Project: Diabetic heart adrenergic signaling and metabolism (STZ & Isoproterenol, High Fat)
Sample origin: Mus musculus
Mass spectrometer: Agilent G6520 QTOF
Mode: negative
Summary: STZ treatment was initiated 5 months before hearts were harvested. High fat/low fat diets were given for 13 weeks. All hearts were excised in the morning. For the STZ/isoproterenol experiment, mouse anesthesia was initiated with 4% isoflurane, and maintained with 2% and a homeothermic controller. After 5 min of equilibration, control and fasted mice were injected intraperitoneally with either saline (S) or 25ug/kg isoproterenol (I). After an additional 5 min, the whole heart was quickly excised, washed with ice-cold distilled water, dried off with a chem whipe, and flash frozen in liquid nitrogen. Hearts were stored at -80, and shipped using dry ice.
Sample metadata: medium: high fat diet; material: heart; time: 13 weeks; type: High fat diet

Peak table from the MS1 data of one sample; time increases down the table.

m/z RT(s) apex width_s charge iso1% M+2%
330.962 1619 2.2e3 7 - - -
345.051 1620 2.3e3 8 - - -
635.310 1620 8.7e2 5 - - -
1123.257 1621 2.5e3 23 - - -
1123.623 1621 2.0e3 7 - - -
1107.133 1621 1.6e3 11 - - -
1107.258 1621 1.4e3 17 - - -
461.262 1621 1.4e3 11 - - -
380.957 1622 2.8e3 8 - - -
984.102 1622 1.4e3 6 - - -
984.321 1622 1.3e3 5 - - -
444.955 1622 1.2e3 7 - - -
715.282 1622 8.4e2 7 - - -
1123.385 1623 2.6e3 17 - - -
1123.637 1623 2.3e3 8 - - -
984.211 1623 1.6e3 10 - - -
998.781 1623 1.4e3 13 - - -
196.891 1623 9.2e2 41 - - -
1123.508 1624 2.5e3 23 - - -
494.946 1624 1.5e3 8 - - -
1107.624 1624 1.5e3 17 - - -
262.991 1624 1.5e3 41 - - -
473.270 1624 9.0e2 17 - - -
430.954 1625 3.2e3 9 - - -
998.441 1625 2.1e3 13 - - -
1123.887 1625 1.7e3 14 - - -
667.289 1625 1.2e3 13 1 45 -
984.556 1625 1.1e3 8 - - -
1122.981 1625 8.6e2 7 - - -
983.975 1626 2.1e3 16 - - -
998.336 1626 1.9e3 10 3 102 -
1107.375 1626 1.8e3 14 - - -
1107.501 1626 1.7e3 14 - - -
898.585 1626 9.7e2 5 - - -
199.156 1627 1.8e3 10 - - -
671.259 1627 1.3e3 10 - - -
544.945 1627 1.2e3 9 - - -
480.948 1628 2.5e3 8 - - -
194.895 1628 2.2e3 17 - - -
790.501 1628 1.2e3 10 1 52 -
447.252 1628 1.1e3 6 - - -
257.910 1629 1.6e3 42 - - -
749.233 1629 1.0e3 5 - - -
998.226 1630 1.5e3 9 3 107 -
530.945 1630 9.8e2 8 - - -
984.092 1631 1.4e3 9 - - -
489.261 1632 1.0e3 26 - - -
749.243 1632 9.2e2 6 - - -
697.269 1633 2.4e3 12 1 39 -
828.959 1633 1.5e3 163 - - -
523.081 1633 1.4e3 15 1 37 -
677.250 1633 1.2e3 12 - - -
408.136 1633 9.8e2 9 - - -
391.261 1633 8.8e2 8 - - -
622.295 1634 2.7e3 12 - - -
555.419 1634 1.0e3 24 - - -
329.232 1634 9.1e2 17 - - -
289.041 1634 8.9e2 20 - - -
247.032 1634 8.6e2 11 - - -
227.188 1635 3.9e3 10 1 17 -
775.241 1635 1.7e3 14 1 60 -
309.156 1635 1.5e3 8 - - -
279.148 1635 1.1e3 12 - - -
253.204 1635 9.3e2 23 - - -
297.137 1636 9.8e2 8 - - -
639.317 1637 1.3e3 14 1 46 -
214.901 1638 1.1e3 11 - - -
311.151 1639 3.8e3 10 1 24 -
303.216 1639 3.0e3 13 1 27 -
323.170 1639 9.9e2 12 - - -
241.203 1640 2.9e3 10 1 23 -
293.163 1641 4.2e3 9 - - -
327.215 1641 2.4e3 10 - - -
329.229 1641 1.6e3 9 - - -
359.099 1642 2.4e3 18 1 34 17
210.916 1643 1.4e3 7 - - -
349.189 1643 1.2e3 7 - - -
329.236 1643 9.8e2 7 - - -
579.052 1644 2.5e3 20 1 43 69
543.075 1645 4.0e3 14 1 40 37
337.189 1645 1.3e3 9 - - -
593.104 1645 1.2e3 24 1 52 60
305.230 1645 9.2e2 16 - - -
646.311 1645 8.4e2 16 - - -
409.217 1646 3.3e3 17 - - -
485.060 1646 1.6e3 8 - - -
524.260 1646 1.5e3 18 - - -
307.176 1646 1.4e3 11 - - -
463.096 1646 8.7e2 17 - - -
427.117 1647 1.9e3 16 1 27 -
487.057 1647 1.4e3 11 1 49 -
381.210 1647 1.0e3 5 - - -
467.125 1647 9.8e2 6 - - -
339.182 1648 1.9e3 10 1 32 -
599.290 1648 1.9e3 11 1 37 -
556.300 1648 1.5e3 14 1 41 34
210.917 1648 1.2e3 39 - - -
257.910 1649 1.4e3 90 - - -
461.250 1649 1.3e3 8 - - -
965.963 1649 1.2e3 78 - - -
645.312 1650 1.0e3 8 - - -
332.250 1650 8.4e2 19 - - -
351.200 1651 8.8e2 12 - - -
357.071 1652 1.4e3 18 - - -
307.246 1652 1.2e3 27 - - -
777.256 1653 3.7e3 14 - - -
379.053 1653 2.0e3 13 - - -
269.232 1653 1.6e3 14 - - -
681.265 1653 9.5e2 14 - - -
699.283 1654 4.5e3 14 1 45 20
465.105 1654 2.8e3 14 - - -
340.249 1654 9.8e2 16 - - -
280.045 1654 9.3e2 17 - - -
395.226 1654 9.0e2 6 - - -
321.194 1655 1.5e3 13 - - -
778.258 1656 1.9e3 15 1 57 -
679.265 1656 1.7e3 16 1 36 -
603.935 1656 1.4e3 155 - - -
407.251 1656 9.6e2 18 - - -
971.467 1657 1.6e3 28 - - -
653.069 1657 9.4e2 15 1 52 -
847.504 1659 9.0e2 20 - - -
558.436 1660 2.7e3 38 - - -
808.492 1660 1.4e3 24 - - -
248.961 1660 1.2e3 7 - - -
531.418 1661 1.2e3 41 1 40 -
437.251 1662 1.0e3 26 - - -
380.959 1662 9.1e2 10 - - -
194.896 1663 3.1e3 89 - - -
809.490 1663 1.3e3 15 - - -
1179.692 1663 9.5e2 39 1 61 -
330.960 1663 9.0e2 38 - - -
647.325 1664 1.0e3 19 1 47 -
309.263 1665 1.0e3 21 - - -
275.091 1665 1.0e3 27 - - -
938.964 1665 9.3e2 79 - - -
639.187 1665 9.0e2 10 - - -
775.500 1665 8.5e2 15 - - -
862.513 1666 1.1e3 7 - - -
289.039 1666 8.7e2 12 - - -
582.353 1666 8.3e2 12 - - -
584.333 1667 1.3e3 16 1 56 -
784.473 1667 1.2e3 56 - - -
288.894 1667 1.1e3 30 - - -
758.522 1667 9.1e2 29 - - -
173.946 1667 8.9e2 34 - - -
327.216 1667 8.7e2 36 - - -
765.505 1668 1.5e3 20 - - -
821.534 1669 1.9e3 27 - - -
234.908 1669 1.1e3 26 - - -
845.532 1669 9.2e2 35 - - -
479.153 1670 3.5e3 18 1 37 21
832.530 1670 1.5e3 51 - - -
262.991 1670 1.3e3 37 - - -
808.507 1671 1.2e3 7 - - -
480.287 1672 1.8e3 27 1 39 -
380.956 1672 1.0e3 46 - - -
938.972 1672 9.2e2 15 - - -
822.521 1672 8.5e2 27 - - -
461.731 1673 2.4e3 33 - - -
660.176 1673 1.0e3 22 - - -
248.959 1673 1.0e3 27 - - -
465.270 1673 8.8e2 17 - - -
713.157 1674 4.2e3 19 1 55 57
393.224 1674 2.2e3 18 - - -
272.868 1674 1.1e3 28 - - -
847.514 1675 1.5e3 24 - - -
793.548 1675 8.5e2 18 - - -
810.486 1676 1.0e3 37 - - -
247.032 1676 1.0e3 15 - - -
325.011 1676 8.4e2 10 - - -
897.553 1678 9.6e2 22 - - -
873.522 1678 9.0e2 37 1 64 -
462.240 1678 8.7e2 17 - - -
433.275 1679 1.0e3 17 - - -
560.452 1680 3.2e3 55 - - -
784.483 1680 1.1e3 9 - - -
369.218 1680 9.4e2 9 - - -
461.232 1681 4.5e3 33 - - -
892.570 1681 4.5e3 196 - - -
533.434 1681 1.7e3 60 - - -
779.460 1681 1.2e3 64 - - -
775.505 1682 9.2e2 23 1 58 -
280.222 1682 8.7e2 83 - - -
959.937 1683 1.1e3 94 - - -
422.210 1683 1.1e3 48 - - -
579.114 1683 9.2e2 19 - - -
773.122 1684 2.4e3 28 1 60 76
748.481 1684 1.4e3 50 - - -
796.516 1684 1.0e3 41 - - -
808.514 1684 9.8e2 27 - - -
834.500 1685 8.9e2 12 - - -
681.130 1686 9.8e2 44 - - -
445.209 1686 8.4e2 13 - - -
575.095 1687 1.0e3 32 - - -
591.139 1687 8.8e2 8 - - -
897.567 1687 8.7e2 30 - - -
819.553 1688 1.4e3 74 - - -
833.528 1688 8.9e2 8 - - -
863.519 1688 8.4e2 32 - - -
367.225 1689 2.3e3 58 1 33 -
312.893 1690 8.6e2 29 - - -
623.323 1691 3.1e3 28 - - -
938.963 1691 9.8e2 178 - - -
391.269 1692 2.6e3 78 1 34 -
407.257 1692 8.5e2 9 - - -
893.574 1693 2.5e3 188 - - -
369.222 1693 1.0e3 41 - - -
833.548 1693 9.1e2 97 - - -
847.533 1694 1.2e3 38 - - -
247.033 1694 9.9e2 12 - - -
699.465 1695 1.6e3 63 - - -
624.326 1695 1.3e3 25 1 36 -
553.172 1695 1.1e3 15 - - -
332.253 1696 1.4e3 76 - - -
949.484 1696 1.3e3 29 1 49 -
866.539 1696 8.5e2 46 - - -
589.146 1697 1.8e3 25 1 50 53
810.494 1698 1.0e3 17 1 54 -
799.517 1699 1.5e3 74 1 58 -
331.251 1700 4.9e3 66 - - -
761.502 1701 3.0e3 78 - - -
482.233 1701 1.3e3 43 - - -
461.240 1701 1.3e3 14 - - -
176.034 1702 1.4e3 87 - - -
445.214 1702 1.0e3 10 - - -
561.464 1704 3.4e3 69 - - -
194.895 1705 1.6e3 14 - - -
989.483 1706 8.9e2 20 - - -
265.134 1707 1.3e3 42 - - -
336.885 1708 8.9e2 7 - - -
965.476 1712 1.1e3 112 - - -
336.880 1712 1.0e3 18 - - -
286.894 1712 8.6e2 16 - - -
325.014 1712 8.6e2 37 - - -
248.959 1713 1.3e3 280 - - -
621.281 1715 1.1e3 57 - - -
700.476 1715 9.0e2 12 - - -
673.452 1716 9.1e2 72 - - -
247.031 1717 9.2e2 23 - - -
369.227 1717 8.4e2 7 - - -
562.469 1718 1.7e3 57 1 28 -
810.491 1718 9.8e2 25 - - -
285.086 1718 8.7e2 15 - - -
913.536 1719 2.1e3 81 - - -
889.526 1721 2.2e3 92 1 32 -
698.147 1721 1.2e3 43 - - -
968.515 1721 1.1e3 70 - - -
845.537 1722 1.5e3 87 - - -
695.147 1724 4.1e3 46 1 56 68
535.448 1724 1.3e3 69 - - -
645.478 1724 9.7e2 104 - - -
660.174 1725 1.8e3 29 1 53 -
989.488 1725 1.0e3 70 1 63 -
822.533 1726 8.5e2 39 - - -
908.500 1727 1.9e3 88 - - -
259.907 1728 8.5e2 30 - - -
461.232 1729 2.6e3 32 - - -
925.483 1729 2.1e3 42 1 54 -
462.237 1729 1.4e3 35 - - -
738.473 1729 9.6e2 44 - - -
659.172 1731 3.3e3 33 - - -
944.476 1731 1.8e3 90 1 91 51
967.510 1732 1.8e3 82 - - -
391.272 1732 1.1e3 16 - - -
907.496 1733 3.5e3 75 - - -
924.474 1733 2.5e3 32 - - -
673.225 1733 1.3e3 27 1 57 -
832.547 1734 1.5e3 143 - - -
285.083 1734 8.8e2 40 - - -
461.730 1735 1.5e3 27 - - -
709.199 1736 1.7e3 21 1 61 60
923.470 1737 4.3e3 35 - - -
336.881 1738 1.1e3 13 - - -
959.939 1739 1.2e3 44 - - -
256.225 1739 1.1e3 11 - - -
943.473 1740 2.7e3 90 - - -
808.544 1740 1.1e3 38 - - -
644.476 1742 2.0e3 137 - - -
535.450 1742 9.1e2 18 - - -
275.092 1743 8.6e2 86 - - -
700.473 1744 1.0e3 15 - - -
791.547 1745 2.2e3 119 - - -
840.534 1745 1.0e3 12 1 45 -
465.105 1746 1.3e3 114 - - -
262.990 1746 9.7e2 11 - - -
482.234 1748 1.1e3 49 - - -
330.273 1749 9.4e2 45 - - -
822.542 1750 1.1e3 8 - - -
280.968 1751 8.6e2 42 - - -
673.457 1753 9.6e2 21 - - -
391.266 1753 8.7e2 13 - - -
670.505 1754 8.5e2 12 - - -
822.528 1755 9.7e2 9 - - -
768.510 1757 9.7e2 25 - - -
316.863 1759 8.8e2 61 - - -
766.514 1759 8.5e2 26 - - -
289.043 1760 1.0e3 94 1 29 -
227.189 1762 8.7e2 14 - - -
289.046 1762 8.6e2 11 - - -
391.270 1763 1.1e3 37 - - -
327.217 1765 9.2e2 25 - - -
406.139 1766 1.7e3 68 - - -
872.546 1767 1.6e3 104 - - -
768.502 1767 8.4e2 7 - - -
603.934 1768 1.2e3 120 - - -
838.513 1768 1.1e3 57 - - -
1121.978 1768 8.3e2 205 - - -
389.289 1769 1.7e3 61 - - -
670.507 1769 1.0e3 9 - - -
241.203 1769 9.0e2 10 - - -
897.562 1770 1.2e3 71 1 35 -
208.058 1770 9.8e2 40 - - -
857.480 1772 1.9e3 76 - - -
766.514 1775 8.6e2 14 - - -
670.510 1777 8.9e2 9 - - -
430.954 1778 1.0e3 77 - - -
329.271 1779 2.4e3 79 - - -
670.496 1780 1.0e3 8 - - -
965.466 1780 8.7e2 9 - - -
856.477 1781 3.5e3 70 - - -
482.231 1781 9.2e2 35 - - -
945.473 1781 9.1e2 46 - - -
809.539 1784 9.3e2 16 - - -
791.534 1786 1.6e3 20 - - -
865.543 1787 1.5e3 199 1 60 -
262.991 1790 9.4e2 50 - - -
233.029 1792 9.6e2 34 - - -
831.250 1793 4.2e3 47 1 52 -
656.545 1793 9.0e2 24 - - -
285.082 1795 9.7e2 46 - - -
779.459 1795 9.4e2 83 - - -
257.908 1798 1.1e3 25 - - -
817.562 1800 9.1e2 81 - - -
256.221 1801 1.3e3 29 - - -
227.187 1801 9.3e2 78 - - -
814.507 1801 9.2e2 90 - - -
835.751 1804 9.6e2 12 - - -
791.518 1805 1.2e3 82 - - -
146.018 1807 1.3e3 21 - - -
336.880 1809 9.1e2 67 - - -
848.534 1810 9.9e2 36 - - -
331.254 1813 1.3e3 11 - - -
823.529 1813 8.3e2 35 - - -
864.537 1814 2.4e3 236 - - -
674.457 1814 9.1e2 53 - - -
670.532 1814 8.8e2 6 - - -
407.133 1816 1.2e3 8 - - -
284.251 1818 9.6e2 56 - - -
866.541 1819 1.0e3 55 - - -
668.540 1819 8.7e2 9 - - -
873.551 1820 9.0e2 18 - - -
797.515 1822 1.1e3 39 - - -
779.469 1822 8.5e2 38 - - -
732.487 1823 1.2e3 28 - - -
482.231 1825 8.4e2 11 - - -
832.536 1826 8.9e2 19 - - -
797.508 1829 1.0e3 12 - - -
289.044 1829 8.8e2 27 - - -
810.498 1832 1.1e3 16 - - -
331.252 1833 1.3e3 10 - - -
745.458 1833 9.1e2 12 - - -
700.472 1835 2.2e3 76 - - -
275.089 1835 1.0e3 24 - - -
519.089 1836 8.5e2 31 - - -
670.538 1839 8.9e2 37 - - -
233.032 1841 9.4e2 15 - - -
732.491 1842 1.3e3 25 - - -
232.910 1842 8.9e2 13 - - -
257.909 1843 1.1e3 149 - - -
519.085 1846 9.3e2 45 - - -
770.501 1847 1.0e3 50 - - -
758.536 1849 3.1e3 176 - - -
701.473 1850 8.4e2 81 - - -
247.033 1851 8.9e2 15 - - -
479.278 1851 8.7e2 8 - - -
768.498 1852 2.2e3 147 - - -
873.555 1852 1.2e3 34 - - -
1121.980 1853 9.4e2 107 - - -
637.180 1854 9.7e2 96 - - -
732.491 1855 1.4e3 8 - - -
995.972 1855 1.3e3 109 - - -
248.961 1856 1.0e3 12 - - -
233.030 1857 9.4e2 17 - - -
792.541 1859 2.2e3 250 - - -
586.471 1859 1.0e3 100 - - -
289.042 1859 9.9e2 13 - - -
232.909 1860 1.1e3 13 - - -
826.569 1860 9.7e2 71 - - -
849.521 1861 8.4e2 54 - - -
838.519 1863 1.4e3 101 - - -
769.500 1864 1.1e3 143 - - -
745.470 1864 9.9e2 13 - - -
804.438 1865 1.3e3 8 - - -
282.237 1865 9.7e2 84 - - -
830.466 1865 8.8e2 66 - - -
759.537 1866 1.6e3 110 - - -
285.082 1866 1.2e3 56 - - -
465.106 1867 1.2e3 17 1 47 -
825.568 1869 1.5e3 77 - - -
